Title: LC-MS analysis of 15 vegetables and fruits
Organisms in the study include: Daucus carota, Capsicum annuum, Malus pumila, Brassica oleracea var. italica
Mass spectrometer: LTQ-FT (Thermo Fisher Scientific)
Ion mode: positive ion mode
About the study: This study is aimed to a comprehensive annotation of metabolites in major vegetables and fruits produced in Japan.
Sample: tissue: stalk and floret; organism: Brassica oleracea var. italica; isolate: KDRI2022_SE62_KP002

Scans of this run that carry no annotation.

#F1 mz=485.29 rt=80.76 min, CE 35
ms2 = [(467.45, 100), (466.49, 53), (312.62, 29), (449.39, 20), (424.77, 19), (295.08, 17), (327.32, 16), (184.06, 13), (465.43, 13), (341.44, 13), (205.95, 12), (170.93, 11), (185.08, 10), (345.15, 10)]

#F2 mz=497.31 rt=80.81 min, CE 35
ms2 = [(335.26, 100), (443.28, 39), (479.40, 34), (461.27, 31), (261.25, 23), (369.30, 21), (351.20, 13), (243.24, 12), (405.19, 10), (387.33, 10), (303.27, 9), (317.33, 9), (173.09, 9), (327.35, 9)]

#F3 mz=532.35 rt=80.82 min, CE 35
ms2 = [(515.30, 100), (277.21, 77), (497.54, 55), (488.36, 45), (498.27, 42), (261.21, 28), (463.33, 26), (419.67, 23), (487.32, 21), (494.48, 21), (491.68, 18), (471.20, 17), (333.37, 16), (375.34, 16)]

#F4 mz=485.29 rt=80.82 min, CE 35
ms2 = [(467.24, 100), (466.30, 73), (429.41, 70), (441.45, 57), (393.47, 53), (435.48, 46), (279.14, 40), (180.92, 39), (421.48, 36), (244.11, 34), (408.58, 34), (375.44, 32), (184.38, 31), (387.21, 30)]

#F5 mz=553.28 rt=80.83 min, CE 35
ms2 = [(534.15, 100), (535.23, 77), (520.40, 75), (317.15, 44), (285.28, 42), (293.08, 31), (493.24, 28), (507.46, 23), (517.19, 21), (405.40, 21), (198.88, 20), (536.21, 20), (521.23, 19), (506.59, 19)]

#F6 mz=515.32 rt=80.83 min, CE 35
ms2 = [(497.17, 100), (208.90, 20), (479.22, 13), (261.16, 11), (367.34, 10), (335.41, 10), (353.47, 9), (466.17, 9), (471.66, 9), (458.59, 8), (423.57, 8), (419.47, 7), (279.13, 7), (368.23, 7)]

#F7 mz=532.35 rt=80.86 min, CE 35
ms2 = [(277.23, 100), (498.07, 71), (515.55, 47), (354.28, 28), (353.29, 15), (404.25, 13), (459.32, 13), (498.73, 12), (420.34, 12), (497.33, 12), (487.72, 11), (514.81, 11), (285.11, 10), (221.03, 9)]

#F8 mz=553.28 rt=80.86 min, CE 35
ms2 = [(535.28, 100), (534.16, 46), (503.65, 40), (317.38, 36), (293.12, 33), (544.34, 32), (491.27, 30), (179.27, 27), (199.12, 25), (501.59, 24), (520.29, 24), (279.23, 22), (518.34, 22), (553.11, 21)]

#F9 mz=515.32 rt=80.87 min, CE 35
ms2 = [(497.24, 100), (461.45, 38), (209.14, 27), (419.39, 27), (163.01, 24), (405.12, 24), (455.25, 22), (485.61, 17), (353.10, 15), (479.25, 15), (335.29, 14), (497.94, 14), (451.75, 13), (445.88, 13)]

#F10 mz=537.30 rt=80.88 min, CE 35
ms2 = [(259.09, 100), (203.00, 82), (375.25, 80), (519.41, 37), (185.00, 29), (518.31, 14), (279.25, 12), (463.40, 12), (476.41, 11), (521.79, 8), (429.11, 8), (527.20, 6), (482.53, 6), (374.01, 6)]

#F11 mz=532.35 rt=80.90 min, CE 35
ms2 = [(498.32, 100), (515.34, 95), (277.15, 76), (354.32, 56), (391.07, 27), (433.44, 27), (289.32, 24), (480.17, 23), (497.55, 20), (471.44, 19), (271.08, 18), (195.11, 17), (339.13, 16), (406.31, 16)]

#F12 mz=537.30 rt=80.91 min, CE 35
ms2 = [(259.10, 100), (375.30, 97), (203.06, 94), (184.81, 45), (519.36, 40), (376.41, 21), (282.38, 17), (518.29, 15), (301.22, 12), (281.22, 11), (521.22, 9), (279.21, 9), (498.74, 9), (341.71, 7)]

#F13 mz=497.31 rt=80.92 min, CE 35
ms2 = [(336.21, 100), (480.29, 59), (335.13, 51), (444.36, 48), (462.26, 40), (370.39, 23), (352.22, 21), (406.09, 15), (262.25, 15), (261.20, 15), (316.34, 12), (342.27, 10), (390.35, 10), (388.37, 9)]

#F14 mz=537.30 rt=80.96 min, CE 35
ms2 = [(203.03, 100), (259.06, 97), (375.36, 89), (519.31, 41), (481.25, 13), (185.12, 12), (376.26, 11), (518.26, 10), (493.30, 10), (479.48, 10), (528.77, 9), (429.11, 8), (509.55, 7), (398.75, 6)]

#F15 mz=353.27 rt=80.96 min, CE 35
ms2 = [(262.20, 100), (336.24, 46), (244.19, 29), (261.18, 20), (313.20, 10), (280.13, 9), (243.19, 6), (318.25, 5), (264.12, 5), (174.05, 3), (177.09, 3), (188.06, 3), (173.07, 2), (164.12, 2)]

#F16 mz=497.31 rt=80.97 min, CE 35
ms2 = [(336.23, 100), (480.26, 58), (335.28, 54), (444.29, 44), (462.27, 37), (370.20, 23), (352.25, 23), (479.21, 14), (261.16, 13), (262.20, 13), (443.27, 13), (243.24, 11), (406.19, 11), (316.34, 10)]

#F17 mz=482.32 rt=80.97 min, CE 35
ms2 = [(464.33, 100), (183.99, 72)]

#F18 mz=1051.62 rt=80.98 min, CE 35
ms2 = [(567.10, 100), (989.13, 95), (987.30, 68), (791.47, 52), (941.28, 50), (904.00, 47), (743.70, 39), (745.59, 34), (708.91, 34), (1033.59, 31), (583.30, 31), (934.22, 30), (681.30, 29), (1032.66, 25)]

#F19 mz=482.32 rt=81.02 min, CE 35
ms2 = [(464.34, 100), (184.00, 61), (361.39, 2)]

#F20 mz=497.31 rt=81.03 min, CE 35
ms2 = [(336.35, 100), (480.26, 58), (335.24, 56), (462.26, 48), (444.39, 41), (352.36, 25), (370.30, 22), (261.14, 21), (262.29, 20), (304.19, 16), (318.29, 16), (479.34, 15), (334.28, 15), (244.08, 11)]

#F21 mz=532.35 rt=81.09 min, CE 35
ms2 = [(514.68, 100), (497.21, 82), (353.15, 62), (451.67, 30), (487.54, 27), (184.00, 23), (433.54, 22), (215.12, 17), (457.98, 16), (428.71, 15), (322.87, 14), (483.18, 12), (307.99, 11), (463.78, 11)]

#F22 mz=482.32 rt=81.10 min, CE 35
ms2 = [(464.35, 100), (183.96, 62), (361.47, 3)]

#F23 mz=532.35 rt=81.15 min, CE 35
ms2 = [(514.53, 100), (515.42, 37), (471.32, 32), (184.04, 30), (353.29, 27), (328.59, 24), (497.35, 23), (509.49, 20), (391.13, 20), (347.11, 18), (391.95, 17), (405.98, 16), (473.24, 16), (194.99, 15)]

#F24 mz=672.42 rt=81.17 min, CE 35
ms2 = [(654.45, 100), (331.03, 60), (653.47, 46), (513.47, 38), (541.45, 19), (313.11, 19), (635.78, 17), (641.65, 16), (636.93, 12), (640.40, 11), (514.42, 10), (605.43, 10), (495.46, 10), (628.42, 9)]

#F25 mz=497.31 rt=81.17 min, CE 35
ms2 = [(335.21, 100), (479.36, 52), (261.22, 35), (461.33, 34), (443.39, 34), (369.28, 18), (351.24, 16), (425.31, 13), (303.25, 12), (315.21, 11), (363.15, 11), (405.26, 11), (327.31, 11), (258.93, 10)]

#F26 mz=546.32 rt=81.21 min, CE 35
ms2 = [(399.34, 100), (417.18, 53), (342.17, 30), (314.20, 16), (471.13, 6), (528.32, 3), (290.10, 3), (215.03, 2)]

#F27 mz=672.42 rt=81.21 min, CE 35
ms2 = [(654.48, 100), (331.06, 84), (513.52, 74), (653.62, 44), (492.37, 43), (313.37, 38), (614.17, 22), (655.48, 18), (663.54, 15), (511.31, 15), (656.61, 12), (640.33, 12), (470.72, 11), (355.12, 10)]

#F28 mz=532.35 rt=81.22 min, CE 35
ms2 = [(514.09, 100), (511.28, 54), (183.98, 40), (388.88, 38), (403.03, 35), (522.99, 32), (353.28, 27), (276.15, 24), (497.24, 24), (496.28, 23), (477.35, 23), (514.75, 23), (442.29, 21), (532.73, 20)]

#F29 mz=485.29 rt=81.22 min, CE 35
ms2 = [(467.17, 100), (436.30, 90), (466.35, 86), (322.38, 55), (354.97, 50), (277.30, 45), (429.43, 44), (183.97, 43), (301.24, 38), (443.72, 36), (439.80, 34), (442.60, 33), (405.49, 32), (337.20, 32)]

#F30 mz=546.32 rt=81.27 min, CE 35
ms2 = [(399.28, 100), (417.12, 50), (342.09, 28), (314.21, 16), (471.23, 7), (290.05, 3), (528.40, 2), (308.05, 2)]

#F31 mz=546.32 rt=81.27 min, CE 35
ms2 = [(399.30, 100), (417.13, 70), (342.11, 29), (400.36, 26), (314.17, 14), (418.15, 14), (471.17, 7), (343.19, 7), (315.27, 3), (308.12, 3), (290.21, 3), (528.32, 2)]

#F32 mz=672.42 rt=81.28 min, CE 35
ms2 = [(654.41, 100), (513.53, 86), (331.08, 85), (653.69, 44), (511.07, 33), (655.15, 23), (597.33, 19), (612.02, 19), (541.64, 16), (636.89, 14), (492.48, 12), (662.99, 12), (527.38, 11), (219.03, 11)]

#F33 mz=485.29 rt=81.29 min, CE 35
ms2 = [(467.54, 100), (466.56, 56), (347.93, 53), (421.28, 31), (391.20, 30), (329.15, 23), (411.06, 23), (194.00, 19), (265.37, 19), (384.20, 18), (237.41, 17), (328.28, 17), (375.85, 17), (226.89, 14)]

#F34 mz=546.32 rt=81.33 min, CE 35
ms2 = [(399.30, 100), (417.12, 48), (342.14, 26), (314.21, 14), (471.19, 6), (308.19, 3), (290.18, 3)]

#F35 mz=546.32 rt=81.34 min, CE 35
ms2 = [(399.30, 100), (417.15, 66), (342.13, 30), (400.29, 27), (314.18, 15), (418.18, 13), (471.18, 7), (343.21, 7), (315.27, 4), (290.14, 3), (308.17, 3)]

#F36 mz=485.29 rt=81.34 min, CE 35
ms2 = [(467.24, 100), (454.88, 56), (466.44, 50), (427.23, 34), (435.28, 24), (393.51, 24), (230.26, 23), (436.31, 22), (483.26, 21), (328.44, 21), (441.02, 20), (362.92, 18), (337.43, 18), (265.26, 16)]

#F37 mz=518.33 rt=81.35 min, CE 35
ms2 = [(500.31, 100), (183.99, 54), (487.24, 2)]

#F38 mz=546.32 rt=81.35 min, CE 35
ms2 = [(400.32, 100), (418.16, 69), (401.26, 57), (343.17, 27), (399.27, 26), (419.27, 25), (417.07, 16), (315.16, 13), (344.13, 13), (342.15, 11), (314.16, 7), (472.23, 7), (316.15, 6), (530.30, 4)]

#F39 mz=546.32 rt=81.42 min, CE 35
ms2 = [(399.32, 100), (417.13, 62), (342.13, 30), (400.38, 21), (314.16, 15), (418.15, 9), (471.10, 7), (343.11, 5), (290.11, 3), (315.22, 3), (528.33, 2), (308.08, 2)]

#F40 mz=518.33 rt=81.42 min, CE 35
ms2 = [(500.31, 100), (184.05, 51), (487.09, 3)]

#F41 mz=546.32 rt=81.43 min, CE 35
ms2 = [(400.40, 100), (418.14, 67), (401.32, 57), (399.50, 44), (419.13, 38), (343.13, 30), (417.12, 23), (344.11, 16), (315.17, 14), (342.14, 10), (472.16, 10), (316.16, 9), (314.23, 7), (529.32, 4)]

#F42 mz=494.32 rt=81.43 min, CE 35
ms2 = [(476.35, 100), (184.05, 30), (374.39, 3)]

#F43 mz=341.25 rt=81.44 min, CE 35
ms2 = [(325.20, 100), (307.21, 6)]

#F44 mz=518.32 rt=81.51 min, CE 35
ms2 = [(500.41, 100), (184.01, 53), (476.57, 2)]

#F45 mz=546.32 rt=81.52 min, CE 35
ms2 = [(400.31, 100), (401.25, 67), (418.20, 62), (399.31, 36), (419.19, 35), (343.10, 30), (417.23, 22), (344.19, 14), (341.99, 13), (314.18, 11), (316.20, 10), (315.12, 10), (530.33, 10), (472.24, 5)]

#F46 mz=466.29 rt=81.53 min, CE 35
ms2 = [(448.21, 100), (325.37, 74), (405.18, 9), (431.09, 5), (457.42, 5), (324.67, 4), (372.25, 3), (294.41, 3), (434.56, 2), (384.00, 2), (250.14, 2)]

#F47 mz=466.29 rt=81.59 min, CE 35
ms2 = [(448.28, 100), (325.37, 92), (447.65, 9), (405.15, 7), (294.55, 3), (273.12, 3), (421.76, 3), (420.35, 2), (248.03, 2), (344.03, 2), (435.13, 2), (423.34, 2)]

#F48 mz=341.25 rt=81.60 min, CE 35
ms2 = [(325.27, 100), (307.37, 6), (109.01, 2)]

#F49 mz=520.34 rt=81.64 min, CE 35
ms2 = [(184.05, 100), (502.36, 67)]

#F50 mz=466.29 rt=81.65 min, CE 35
ms2 = [(448.22, 100), (325.31, 71), (404.94, 6), (346.11, 2), (358.21, 2), (294.45, 2)]

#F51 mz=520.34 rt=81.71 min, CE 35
ms2 = [(183.95, 100), (502.36, 64)]

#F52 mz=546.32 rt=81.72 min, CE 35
ms2 = [(399.30, 100), (417.14, 55), (342.12, 30), (314.22, 13), (471.29, 7), (528.44, 5), (527.32, 2), (308.17, 2)]

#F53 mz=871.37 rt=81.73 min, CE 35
ms2 = [(709.17, 100), (599.11, 81), (853.51, 44), (691.29, 37), (286.98, 26), (329.18, 23), (586.18, 19), (855.02, 12), (835.00, 12), (843.41, 11), (566.87, 11), (429.99, 11), (616.56, 10), (531.09, 9)]

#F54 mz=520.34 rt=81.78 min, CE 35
ms2 = [(183.94, 100), (502.35, 60)]

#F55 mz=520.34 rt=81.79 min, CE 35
ms2 = [(183.95, 100), (504.36, 99), (184.97, 44), (186.07, 26), (502.40, 8)]

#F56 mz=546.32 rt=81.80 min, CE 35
ms2 = [(399.37, 100), (417.18, 54), (342.05, 31), (314.08, 13), (471.26, 6), (353.28, 6), (528.28, 5), (261.02, 3), (215.08, 3), (308.28, 3)]

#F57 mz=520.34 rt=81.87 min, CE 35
ms2 = [(183.95, 100), (504.34, 93), (184.96, 42), (186.05, 28), (502.40, 4)]

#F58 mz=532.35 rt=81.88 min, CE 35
ms2 = [(353.21, 100), (514.60, 64), (523.55, 49), (473.26, 34), (509.73, 23), (416.30, 21), (515.58, 18), (471.20, 17), (219.50, 17), (188.84, 16), (388.18, 16), (502.48, 14), (423.24, 14), (369.49, 12)]

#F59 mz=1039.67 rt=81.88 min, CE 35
ms2 = [(520.33, 100), (502.35, 39), (703.26, 14), (534.37, 6)]

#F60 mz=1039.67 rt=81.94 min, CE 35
ms2 = [(520.33, 100), (502.36, 36), (703.29, 15), (534.28, 9), (980.36, 4)]

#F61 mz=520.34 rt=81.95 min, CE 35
ms2 = [(184.01, 100), (504.44, 96), (184.98, 44), (185.98, 30), (502.58, 4)]

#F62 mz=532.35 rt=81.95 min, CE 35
ms2 = [(353.25, 100), (514.70, 45), (261.04, 19), (497.35, 18), (335.28, 7), (243.25, 5), (429.40, 4), (513.60, 3), (263.14, 3), (299.34, 3), (303.00, 3), (465.45, 2), (468.48, 2), (523.90, 2)]

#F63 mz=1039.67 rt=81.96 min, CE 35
ms2 = [(520.26, 100), (502.34, 36), (703.24, 14), (521.30, 13), (503.35, 7), (534.36, 6), (704.29, 3)]

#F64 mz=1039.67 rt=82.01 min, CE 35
ms2 = [(520.32, 100), (502.34, 37), (703.21, 13), (980.50, 4), (534.46, 4)]

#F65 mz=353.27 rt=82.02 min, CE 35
ms2 = [(261.15, 100), (243.17, 33), (335.26, 23), (263.19, 8), (163.14, 7), (279.31, 7), (187.13, 4), (317.32, 4), (149.09, 4), (177.12, 4), (173.06, 4), (136.96, 3), (135.02, 3), (161.07, 3)]

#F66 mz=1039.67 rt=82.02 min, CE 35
ms2 = [(520.23, 100), (502.37, 39), (703.25, 15), (521.30, 15), (534.36, 8), (503.46, 6), (980.33, 3), (704.27, 2)]

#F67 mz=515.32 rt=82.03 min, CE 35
ms2 = [(497.28, 100), (353.27, 34), (479.36, 30), (437.27, 19), (461.33, 11), (371.35, 9), (483.27, 8), (442.50, 7), (419.04, 6), (197.14, 6), (370.43, 5), (345.64, 4), (391.28, 4), (455.10, 4)]

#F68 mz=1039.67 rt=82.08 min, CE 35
ms2 = [(520.25, 100), (502.35, 34), (521.30, 18), (703.19, 12), (503.45, 7), (534.36, 6), (704.22, 4), (980.43, 3)]

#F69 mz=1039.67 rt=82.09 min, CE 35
ms2 = [(521.26, 100), (520.24, 96), (503.35, 42), (502.33, 27), (522.38, 23), (704.30, 20), (703.37, 10), (535.28, 7), (504.43, 7), (705.39, 5), (534.28, 4), (644.23, 3), (981.49, 2), (645.34, 2)]

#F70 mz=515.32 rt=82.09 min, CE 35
ms2 = [(497.28, 100), (479.31, 35), (461.31, 27), (437.08, 24), (419.19, 23), (353.48, 23), (443.48, 20), (371.22, 16), (423.47, 12), (328.67, 10), (405.56, 10), (213.19, 9), (352.88, 9), (468.64, 9)]

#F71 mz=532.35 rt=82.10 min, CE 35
ms2 = [(354.26, 100), (353.21, 52), (515.82, 49), (498.10, 44), (515.19, 41), (336.45, 33), (277.18, 31), (370.36, 24), (424.13, 16), (504.01, 15), (244.36, 13), (388.48, 12), (403.53, 12), (473.15, 11)]

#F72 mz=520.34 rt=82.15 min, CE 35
ms2 = [(183.97, 100), (502.35, 56)]

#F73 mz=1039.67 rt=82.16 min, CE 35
ms2 = [(521.28, 100), (520.30, 94), (502.35, 36), (503.35, 35), (522.28, 19), (704.32, 12), (703.31, 11), (534.34, 8), (535.41, 6), (981.40, 5), (504.41, 4)]

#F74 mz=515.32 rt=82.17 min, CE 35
ms2 = [(497.36, 100), (353.30, 50), (461.21, 47), (479.33, 35), (371.06, 27), (419.14, 20), (395.32, 14), (405.19, 13), (496.69, 12), (437.30, 11), (303.18, 11), (323.46, 10), (427.40, 9), (416.36, 8)]

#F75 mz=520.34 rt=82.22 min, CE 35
ms2 = [(183.95, 100), (502.34, 60)]

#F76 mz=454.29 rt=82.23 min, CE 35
ms2 = [(313.25, 100), (436.18, 4)]

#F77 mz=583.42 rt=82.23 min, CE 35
ms2 = [(491.31, 100), (565.51, 13), (221.08, 13), (425.34, 8), (385.30, 6), (399.39, 5), (364.23, 5), (477.41, 5), (377.27, 4), (375.35, 3), (209.13, 2), (235.16, 2), (287.23, 2), (390.25, 2)]

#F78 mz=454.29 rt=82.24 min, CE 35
ms2 = [(314.36, 100), (313.42, 16), (437.09, 9), (318.74, 3), (319.53, 2)]

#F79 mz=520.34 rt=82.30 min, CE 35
ms2 = [(183.95, 100), (502.34, 58)]

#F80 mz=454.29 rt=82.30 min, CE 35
ms2 = [(313.25, 100), (436.15, 4)]

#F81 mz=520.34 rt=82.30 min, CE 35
ms2 = [(504.33, 100), (183.96, 93), (185.04, 46), (185.96, 29), (502.43, 4)]

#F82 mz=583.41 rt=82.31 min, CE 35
ms2 = [(491.33, 100), (221.13, 15), (565.46, 13), (425.33, 10), (399.33, 7), (377.27, 4), (477.45, 4), (385.38, 4), (364.38, 4), (375.36, 4), (209.20, 3), (547.52, 3), (207.17, 3), (261.25, 3)]

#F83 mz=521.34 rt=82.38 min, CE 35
ms2 = [(183.96, 100), (503.36, 61), (184.95, 19), (502.35, 12)]

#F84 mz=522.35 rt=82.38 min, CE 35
ms2 = [(183.97, 100), (504.47, 79), (184.97, 38), (185.98, 22), (503.53, 17), (502.37, 4)]

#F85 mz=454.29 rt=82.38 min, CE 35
ms2 = [(314.33, 100), (313.29, 20), (437.11, 6)]

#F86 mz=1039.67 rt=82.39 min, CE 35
ms2 = [(520.24, 100), (502.42, 37), (703.22, 12), (534.38, 8)]

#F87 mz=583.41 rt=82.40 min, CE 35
ms2 = [(491.35, 100), (565.39, 16), (221.14, 12), (425.33, 8), (547.36, 5), (399.26, 4), (364.41, 4), (477.36, 3), (207.06, 3), (247.11, 3), (377.26, 3), (209.16, 3), (375.30, 3), (385.17, 3)]

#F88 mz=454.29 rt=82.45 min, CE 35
ms2 = [(314.28, 100), (313.38, 18), (437.31, 7)]

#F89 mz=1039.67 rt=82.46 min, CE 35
ms2 = [(520.27, 100), (502.40, 52), (703.44, 23), (980.30, 4), (877.68, 3), (983.29, 3), (534.25, 3), (890.63, 2), (644.53, 2)]

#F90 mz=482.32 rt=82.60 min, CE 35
ms2 = [(464.33, 100), (183.96, 45)]

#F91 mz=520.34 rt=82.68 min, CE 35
ms2 = [(183.99, 100), (502.34, 58)]
